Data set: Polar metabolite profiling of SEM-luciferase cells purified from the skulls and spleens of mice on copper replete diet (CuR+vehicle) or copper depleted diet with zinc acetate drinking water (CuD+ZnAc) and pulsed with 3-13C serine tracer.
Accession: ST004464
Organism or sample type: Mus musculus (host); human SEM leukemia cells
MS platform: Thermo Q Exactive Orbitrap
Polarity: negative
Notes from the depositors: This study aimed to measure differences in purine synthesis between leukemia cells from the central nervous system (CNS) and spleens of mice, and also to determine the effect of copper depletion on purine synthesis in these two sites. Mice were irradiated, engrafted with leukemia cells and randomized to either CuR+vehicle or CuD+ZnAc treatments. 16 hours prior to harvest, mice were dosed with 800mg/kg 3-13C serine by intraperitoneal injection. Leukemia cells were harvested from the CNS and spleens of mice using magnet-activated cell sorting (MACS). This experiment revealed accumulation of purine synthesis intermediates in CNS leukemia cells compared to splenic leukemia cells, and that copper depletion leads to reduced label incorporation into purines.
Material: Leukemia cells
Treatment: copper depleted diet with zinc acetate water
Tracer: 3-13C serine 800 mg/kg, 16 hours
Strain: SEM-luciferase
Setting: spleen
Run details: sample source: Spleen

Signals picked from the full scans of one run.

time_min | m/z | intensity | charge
6.20 | 291.009 | 7.4e5 | -
6.20 | 364.973 | 7.2e5 | -
6.20 | 316.740 | 6.5e5 | -
6.20 | 782.950 | 5.6e5 | -
6.20 | 322.998 | 5.0e5 | -
6.20 | 699.013 | 3.8e5 | -
6.20 | 292.012 | 3.5e5 | -
6.20 | 245.016 | 3.2e5 | -
6.20 | 215.057 | 2.4e5 | -
6.20 | 224.804 | 2.1e5 | -
6.22 | 334.023 | 1.3e6 | -
6.22 | 288.918 | 1.0e6 | -
6.22 | 728.995 | 5.0e5 | -
6.22 | 291.027 | 2.8e5 | -
6.22 | 154.981 | 2.8e5 | -
6.22 | 422.064 | 2.6e5 | -
6.24 | 165.997 | 1.9e6 | -
6.24 | 382.966 | 1.8e6 | -
6.24 | 378.989 | 8.6e5 | -
6.24 | 203.057 | 8.3e5 | -
6.24 | 593.119 | 6.2e5 | -
6.24 | 334.991 | 4.8e5 | -
6.24 | 730.993 | 4.6e5 | -
6.24 | 319.988 | 4.4e5 | -
6.24 | 547.113 | 3.9e5 | -
6.24 | 270.043 | 3.7e5 | -
6.24 | 385.053 | 2.4e5 | -
6.26 | 189.022 | 3.0e6 | -
6.26 | 518.964 | 2.8e6 | 1
6.26 | 120.999 | 2.4e6 | -
6.26 | 254.016 | 2.1e6 | -
6.26 | 333.047 | 2.0e6 | -
6.26 | 174.013 | 1.5e6 | -
6.26 | 291.036 | 1.5e6 | -
6.26 | 275.041 | 1.4e6 | -
6.26 | 287.042 | 1.3e6 | -
6.26 | 187.098 | 1.2e6 | -
6.26 | 386.974 | 1.0e6 | -
6.26 | 557.020 | 9.3e5 | -
6.26 | 277.038 | 8.8e5 | -
6.26 | 233.048 | 7.8e5 | -
6.26 | 335.063 | 7.1e5 | -
6.26 | 188.025 | 6.9e5 | -
6.26 | 381.971 | 6.8e5 | -
6.26 | 203.020 | 6.4e5 | -
6.26 | 351.961 | 5.8e5 | -
6.26 | 477.070 | 5.0e5 | -
6.26 | 315.037 | 4.8e5 | -
6.26 | 122.007 | 4.4e5 | -
6.26 | 345.065 | 3.1e5 | -
6.26 | 214.017 | 2.8e5 | -
6.26 | 91.250 | 2.8e5 | -
6.26 | 116.036 | 2.7e5 | -
6.26 | 495.064 | 2.6e5 | -
6.28 | 380.987 | 3.1e6 | 1
6.28 | 241.021 | 2.4e6 | -
6.28 | 593.961 | 1.5e6 | 1
6.28 | 150.002 | 1.4e6 | -
6.28 | 167.005 | 1.3e6 | -
6.28 | 197.031 | 9.8e5 | -
6.28 | 423.060 | 9.4e5 | -
6.28 | 247.046 | 9.2e5 | -
6.28 | 296.476 | 9.0e5 | -
6.28 | 187.025 | 8.8e5 | -
6.28 | 189.041 | 6.9e5 | -
6.28 | 152.036 | 5.4e5 | -
6.28 | 123.015 | 4.3e5 | -
6.28 | 319.068 | 3.8e5 | -
6.28 | 237.062 | 3.8e5 | -
6.28 | 535.112 | 3.5e5 | -
6.28 | 185.046 | 3.5e5 | -
6.28 | 389.820 | 3.1e5 | -
6.28 | 627.063 | 3.0e5 | -
6.28 | 465.071 | 3.0e5 | -
6.28 | 359.063 | 2.8e5 | -
6.28 | 244.008 | 2.6e5 | -
6.28 | 391.070 | 2.2e5 | -
6.30 | 265.057 | 2.5e6 | 1
6.30 | 277.057 | 2.5e6 | 1
6.30 | 460.079 | 1.7e6 | -
6.30 | 219.051 | 1.6e6 | -
6.30 | 293.052 | 1.2e6 | -
6.30 | 159.030 | 1.2e6 | -
6.30 | 387.822 | 1.0e6 | -
6.30 | 323.044 | 9.3e5 | -
6.30 | 189.091 | 7.8e5 | -
6.30 | 125.025 | 7.0e5 | -
6.30 | 278.014 | 6.3e5 | -
6.30 | 200.057 | 5.3e5 | -
6.30 | 573.093 | 5.2e5 | -
6.30 | 125.900 | 5.1e5 | -
6.30 | 608.975 | 4.7e5 | -
6.30 | 274.481 | 4.4e5 | -
6.30 | 417.050 | 4.2e5 | -
6.30 | 325.068 | 4.0e5 | -
6.30 | 397.043 | 3.7e5 | -
6.30 | 451.075 | 3.0e5 | -
6.30 | 136.994 | 2.9e5 | -
6.30 | 367.053 | 2.7e5 | -
6.30 | 132.030 | 2.5e5 | -
